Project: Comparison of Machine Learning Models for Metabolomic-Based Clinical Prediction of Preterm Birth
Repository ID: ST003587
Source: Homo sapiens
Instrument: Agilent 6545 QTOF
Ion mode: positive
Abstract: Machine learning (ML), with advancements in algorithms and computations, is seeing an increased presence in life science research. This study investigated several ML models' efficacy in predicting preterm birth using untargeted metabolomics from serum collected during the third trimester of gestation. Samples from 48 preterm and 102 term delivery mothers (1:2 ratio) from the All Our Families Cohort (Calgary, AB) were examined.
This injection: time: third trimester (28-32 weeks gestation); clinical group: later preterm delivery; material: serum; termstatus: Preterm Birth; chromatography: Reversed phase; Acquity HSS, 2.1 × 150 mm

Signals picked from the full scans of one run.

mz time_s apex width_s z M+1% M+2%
858.505 302 5.0e2 28 1 67 -
171.101 302 4.5e2 7 - - -
111.080 303 2.4e3 3 - - -
235.094 303 1.1e3 4 - - -
913.545 303 4.6e2 23 - - -
297.130 303 4.5e2 5 - - -
181.084 303 4.3e2 3 - - -
817.482 303 9.7e2 14 - - -
361.182 303 7.9e2 8 - - -
257.099 303 7.6e2 3 - - -
114.091 303 9.9e2 2 - - -
974.569 303 4.4e2 30 1 63 -
872.515 304 1.7e3 12 - - -
386.273 304 4.8e2 4 - - -
247.093 304 2.0e3 3 - - -
816.480 304 1.8e3 14 - - -
761.448 304 1.6e3 15 - - -
873.015 304 8.6e2 12 - - -
219.099 304 7.5e2 3 - - -
199.094 304 2.8e3 3 - - -
928.048 304 1.5e3 13 2 66 -
823.987 304 5.6e2 14 - - -
362.231 304 5.1e2 3 - - -
201.112 305 1.7e3 3 - - -
249.109 305 1.2e3 6 - - -
219.123 305 1.0e3 3 - - -
257.069 305 9.3e2 3 - - -
925.549 305 5.9e2 18 - - -
129.110 305 5.6e2 7 - - -
299.145 305 5.3e2 6 - - -
935.550 305 4.9e2 26 - - -
149.552 305 2.6e3 3 - - -
534.346 305 7.2e2 3 - - -
767.952 305 5.7e2 14 2 101 -
170.996 305 5.1e2 3 - - -
263.086 306 1.5e3 4 - - -
509.292 306 1.3e3 5 1 26 -
879.019 306 5.0e2 16 1 86 -
177.088 306 1.5e3 4 - - -
279.083 306 9.3e2 3 - - -
124.557 306 6.9e2 5 - - -
199.130 306 4.6e2 4 - - -
145.070 306 1.7e3 6 - - -
927.548 306 1.7e3 13 - - -
983.081 306 1.1e3 12 2 147 -
335.137 307 2.2e3 5 1 15 -
232.985 307 1.7e3 7 - - -
189.089 307 1.3e3 3 - - -
287.146 307 1.0e3 22 - - -
153.091 307 9.9e2 8 - - -
244.978 307 5.5e2 8 - - -
384.203 307 7.7e2 4 - - -
879.521 307 5.8e2 16 - - -
207.063 308 2.5e3 3 1 14 -
483.293 308 8.0e2 3 - - -
984.582 308 5.9e2 14 - - -
594.361 309 7.6e2 4 1 43 -
934.553 309 6.0e2 16 2 82 -
990.087 309 5.1e2 16 2 115 -
109.101 309 9.6e2 4 - - -
213.110 309 5.1e2 6 - - -
300.216 310 8.2e2 3 - - -
251.089 310 1.5e3 3 - - -
969.572 310 4.7e2 20 - - -
269.099 311 1.7e3 3 - - -
256.165 311 6.4e2 3 - - -
583.328 311 1.2e3 3 1 25 -
150.091 312 8.0e2 5 - - -
240.121 312 8.1e2 3 - - -
608.375 312 5.6e2 3 - - -
131.085 312 4.5e2 2 - - -
406.215 312 7.7e2 4 - - -
164.104 312 5.8e2 4 - - -
210.065 313 2.7e3 3 - - -
212.063 313 8.1e2 3 - - -
553.318 313 7.9e2 5 - - -
222.149 313 4.9e2 3 - - -
269.136 313 1.8e3 9 - - -
207.099 314 3.2e3 3 - - -
271.115 314 2.8e3 4 - - -
135.044 314 7.8e2 3 - - -
405.208 314 6.9e2 9 - - -
263.125 314 4.8e2 6 - - -
291.111 315 1.8e3 10 - - -
217.107 315 5.0e2 3 - - -
430.300 315 4.5e2 6 - - -
317.192 315 2.7e3 9 - - -
123.057 315 7.8e2 10 - - -
99.003 315 5.1e2 16 - - -
316.172 316 1.0e3 5 - - -
283.114 316 1.7e3 3 - - -
207.159 316 1.6e3 11 - - -
243.120 316 7.1e2 5 - - -
299.182 316 7.1e2 7 - - -
295.151 316 7.1e2 11 - - -
428.229 316 5.8e2 3 - - -
297.130 317 1.2e3 4 - - -
155.107 317 7.5e2 5 - - -
186.149 317 7.2e2 7 - - -
222.110 317 6.5e2 4 - - -
